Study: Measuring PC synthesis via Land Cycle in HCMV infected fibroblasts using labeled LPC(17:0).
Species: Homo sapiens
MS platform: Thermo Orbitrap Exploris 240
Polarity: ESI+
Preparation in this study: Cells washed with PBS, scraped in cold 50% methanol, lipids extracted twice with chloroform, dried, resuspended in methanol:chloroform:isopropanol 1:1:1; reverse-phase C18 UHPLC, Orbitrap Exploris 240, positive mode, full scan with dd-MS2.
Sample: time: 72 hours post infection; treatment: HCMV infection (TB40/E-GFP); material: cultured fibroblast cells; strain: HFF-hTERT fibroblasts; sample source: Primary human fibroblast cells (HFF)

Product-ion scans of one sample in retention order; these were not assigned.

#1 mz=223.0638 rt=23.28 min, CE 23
- medium [10 to 30%]: 49.983	52.104	53.806	61.786	63.693	68.167	70.375	73.679	81.125	98.104	108.383	111.593	111.785	149.654	158.648	176.618
- tall [over 30%]: 223.063

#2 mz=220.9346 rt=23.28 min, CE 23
- medium [10 to 30%]: 68.615	94.371	103.487	109.546	112.527	148.693	151.014	186.246
- tall [over 30%]: 90.977

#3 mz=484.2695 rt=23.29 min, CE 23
- tall [over 30%]: 52.915	56.013	112.844	152.108	157.124	201.995	238.951	268.200	283.116	417.053	478.860

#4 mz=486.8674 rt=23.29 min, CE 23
- tall [over 30%]: 52.725	65.186	83.522	123.924	143.217	173.529	174.383	202.265	286.248	407.934

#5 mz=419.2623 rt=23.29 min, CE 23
- tall [over 30%]: 74.952	76.061	128.826	296.164

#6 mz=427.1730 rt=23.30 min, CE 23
- medium [10 to 30%]: 50.867	54.485	60.152	60.837	63.149	66.530	86.731	119.514	208.898	256.778
- tall [over 30%]: 427.171

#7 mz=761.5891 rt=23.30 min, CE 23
- medium [10 to 30%]: 228.955
- tall [over 30%]: 80.948	105.110	107.135	184.073	184.828	239.095	256.970	281.051	299.063	301.060	355.069	416.035	417.034	418.035	431.087	432.087	504.107	505.103	506.107	539.516

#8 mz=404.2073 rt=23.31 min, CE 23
- tall [over 30%]: 55.074	122.113	265.321	282.899	354.095	393.739

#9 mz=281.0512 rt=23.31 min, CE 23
- tall [over 30%]: 61.602	73.235	74.560	145.570	149.548	168.055	175.446	179.685	231.393	268.202	281.052

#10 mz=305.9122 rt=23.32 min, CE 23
- tall [over 30%]: 60.902	91.036	154.096	216.989

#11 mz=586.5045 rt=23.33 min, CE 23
- tall [over 30%]: 90.085	360.007	499.725

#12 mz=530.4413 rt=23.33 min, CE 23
- tall [over 30%]: 82.899	136.906	148.996	372.318	376.317	420.660

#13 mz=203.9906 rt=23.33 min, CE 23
- medium [10 to 30%]: 48.977
- tall [over 30%]: 203.991

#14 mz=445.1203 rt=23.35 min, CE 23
- tall [over 30%]: 53.484	56.499	82.037	82.405	90.407	131.281	135.517	218.101	359.030

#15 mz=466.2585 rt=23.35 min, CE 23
- tall [over 30%]: 58.933	67.945	68.984	78.918	107.082	148.047	178.076	214.761	302.717	326.261	409.109	414.665

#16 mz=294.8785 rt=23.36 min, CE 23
- tall [over 30%]: 57.844	61.685	62.641	69.460	94.630	97.487	110.360	137.697	163.799	164.921	243.138

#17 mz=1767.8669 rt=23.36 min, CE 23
- tall [over 30%]: 180.048	202.089	279.716	283.271	445.748	543.236	957.181

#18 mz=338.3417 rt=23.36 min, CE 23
- tall [over 30%]: 67.030	74.039	142.868	295.330	338.342

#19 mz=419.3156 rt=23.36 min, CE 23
- tall [over 30%]: 96.892	119.111	186.985	193.046	220.935	255.988

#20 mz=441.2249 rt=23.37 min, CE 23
- short [up to 10%]: 64.007	151.933	299.067	361.382	381.109
- tall [over 30%]: 441.225

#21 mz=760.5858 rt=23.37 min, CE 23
- medium [10 to 30%]: 107.967	221.084	239.096	283.049	341.019	356.072	357.068	359.029	361.026	417.036	430.090	503.105	504.109
- tall [over 30%]: 184.074	281.052	299.061	300.063	301.060	355.070	416.036	431.087	505.106

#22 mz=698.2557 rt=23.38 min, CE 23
- tall [over 30%]: 80.059	86.052	159.092	188.812	225.042	239.095	282.890	295.103	323.292	337.182	369.121	588.163

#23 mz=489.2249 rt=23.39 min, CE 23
- short [up to 10%]: 116.151	145.029	181.845	294.361	294.748	341.194	418.994
- tall [over 30%]: 489.225

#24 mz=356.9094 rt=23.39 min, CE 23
- tall [over 30%]: 73.047	96.992	105.013	119.037	194.113	202.066	226.891	287.004	322.780	334.849

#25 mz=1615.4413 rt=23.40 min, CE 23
- tall [over 30%]: 177.590	177.614	321.735	347.913	561.320	1221.031

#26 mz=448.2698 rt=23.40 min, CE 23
- tall [over 30%]: 58.644	62.041	62.174	71.543	83.256	86.146	93.252	100.419	117.548	157.477	207.140	239.435	273.414	390.772

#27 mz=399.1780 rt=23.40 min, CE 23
- short [up to 10%]: 77.881	210.871	246.900	261.805
- tall [over 30%]: 399.178

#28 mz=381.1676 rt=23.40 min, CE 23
- short [up to 10%]: 51.003	147.896	270.707
- tall [over 30%]: 381.167

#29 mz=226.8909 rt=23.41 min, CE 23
- tall [over 30%]: 76.107	100.081	111.874	138.105	209.205	226.891

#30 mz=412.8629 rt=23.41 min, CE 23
- tall [over 30%]: 79.818	298.651	409.293
